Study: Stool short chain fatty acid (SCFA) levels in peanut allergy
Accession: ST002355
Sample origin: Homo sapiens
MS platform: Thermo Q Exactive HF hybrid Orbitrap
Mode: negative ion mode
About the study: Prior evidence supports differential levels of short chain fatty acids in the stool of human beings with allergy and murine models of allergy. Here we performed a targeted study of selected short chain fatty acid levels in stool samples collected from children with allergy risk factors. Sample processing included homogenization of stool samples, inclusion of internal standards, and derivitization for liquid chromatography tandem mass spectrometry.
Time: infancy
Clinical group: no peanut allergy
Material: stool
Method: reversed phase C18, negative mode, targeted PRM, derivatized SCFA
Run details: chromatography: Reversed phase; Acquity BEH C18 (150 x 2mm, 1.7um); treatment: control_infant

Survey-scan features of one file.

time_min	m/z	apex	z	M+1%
4.99	200.9978	6.0e3	-	-
4.99	287.0889	5.6e3	-	-
4.99	222.8991	5.6e3	-	-
5.00	267.9532	7.1e3	-	-
5.00	301.9347	5.8e3	-	-
5.00	362.9416	5.6e3	-	-
5.00	227.9668	8.3e3	-	-
5.00	211.9923	5.6e3	-	-
5.00	235.9903	2.2e4	-	-
5.00	207.9841	1.0e4	-	-
5.00	174.9966	7.9e3	-	-
5.00	288.9369	7.0e3	-	-
5.00	231.8713	6.4e3	-	-
5.00	196.8524	6.0e3	-	-
5.00	375.8445	5.5e3	-	-
5.01	379.8215	7.8e3	-	-
5.01	357.8580	5.7e3	-	-
5.01	333.8987	9.8e3	-	-
5.01	317.9455	9.2e3	-	-
5.02	195.9242	6.6e3	-	-
5.02	320.8648	6.3e3	-	-
5.03	174.8284	7.4e3	-	-
5.03	420.8603	6.6e3	-	-
5.03	181.9170	5.6e3	-	-
5.03	235.8615	2.1e4	-	-
5.03	152.9777	7.6e3	-	-
5.03	179.8918	6.3e3	-	-
5.03	341.9061	5.7e3	-	-
5.03	255.8820	5.6e3	-	-
5.03	159.0656	1.0e4	-	-
5.03	191.0193	9.1e3	-	-
5.03	236.8874	7.5e3	-	-
5.04	161.9349	6.0e3	-	-
5.05	361.1089	8.4e3	-	-
5.05	187.0972	6.9e3	-	-
5.05	248.8873	5.9e3	-	-
5.05	350.0767	8.2e3	-	-
5.05	150.9337	6.4e3	-	-
5.05	216.9093	5.5e3	-	-
5.06	206.0569	6.7e3	-	-
5.06	242.8874	6.5e3	-	-
5.06	159.1020	6.4e3	-	-
5.06	287.9133	5.7e3	-	-
5.06	209.9292	5.6e3	-	-
5.07	191.1074	5.7e3	-	-
5.08	191.9307	6.6e3	-	-
5.08	200.9978	6.5e3	-	-
5.08	181.9467	6.0e3	-	-
5.08	341.9061	5.5e3	-	-
5.08	202.9181	5.5e3	-	-
5.09	235.9902	2.0e4	-	-
5.09	207.9840	1.1e4	-	-
5.09	223.9180	5.8e3	-	-
5.10	174.9965	8.1e3	-	-
5.10	358.8203	6.5e3	-	-
5.10	294.9863	6.2e3	-	-
5.10	174.8282	6.1e3	-	-
5.10	249.0194	5.9e3	-	-
5.10	214.0485	5.7e3	-	-
5.11	235.8634	1.8e4	-	-
5.11	218.8688	8.0e3	-	-
5.11	207.8792	7.3e3	-	-
5.11	211.9924	6.5e3	-	-
5.11	240.8709	5.7e3	-	-
5.12	355.8941	6.8e3	-	-
5.12	169.0500	6.1e3	-	-
5.12	252.8836	5.9e3	-	-
5.12	254.9900	5.9e3	-	-
5.12	163.0394	5.6e3	-	-
5.13	175.1162	9.7e3	-	-
5.13	179.0344	5.9e3	-	-
5.13	174.8284	5.8e3	-	-
5.13	210.9402	6.5e3	-	-
5.14	235.8614	2.0e4	-	-
5.14	208.0694	1.1e4	-	-
5.14	324.1318	9.9e3	-	-
5.14	318.8753	6.6e3	-	-
5.14	234.0522	6.6e3	-	-
5.14	159.8861	6.5e3	-	-
5.14	268.8687	5.5e3	-	-
5.15	257.8569	6.2e3	-	-
5.15	175.8867	6.1e3	-	-
5.15	359.8717	5.8e3	-	-
5.15	264.9097	5.6e3	-	-
5.15	253.0721	1.0e4	-	-
5.15	332.9326	7.1e3	-	-
5.15	369.8617	6.2e3	-	-
5.15	261.8801	5.8e3	-	-
5.16	243.0431	8.8e3	-	-
5.16	202.9287	8.7e3	-	-
5.16	167.0555	7.6e3	-	-
5.16	175.8255	6.6e3	-	-
5.16	359.8531	5.9e3	-	-
5.16	235.9905	2.0e4	-	-
5.16	207.9839	9.9e3	-	-
5.16	331.0665	1.1e4	-	-
5.17	191.0194	1.1e4	-	-
5.17	259.8826	6.5e3	-	-
5.17	317.8308	6.9e3	-	-
5.17	261.8136	6.4e3	-	-
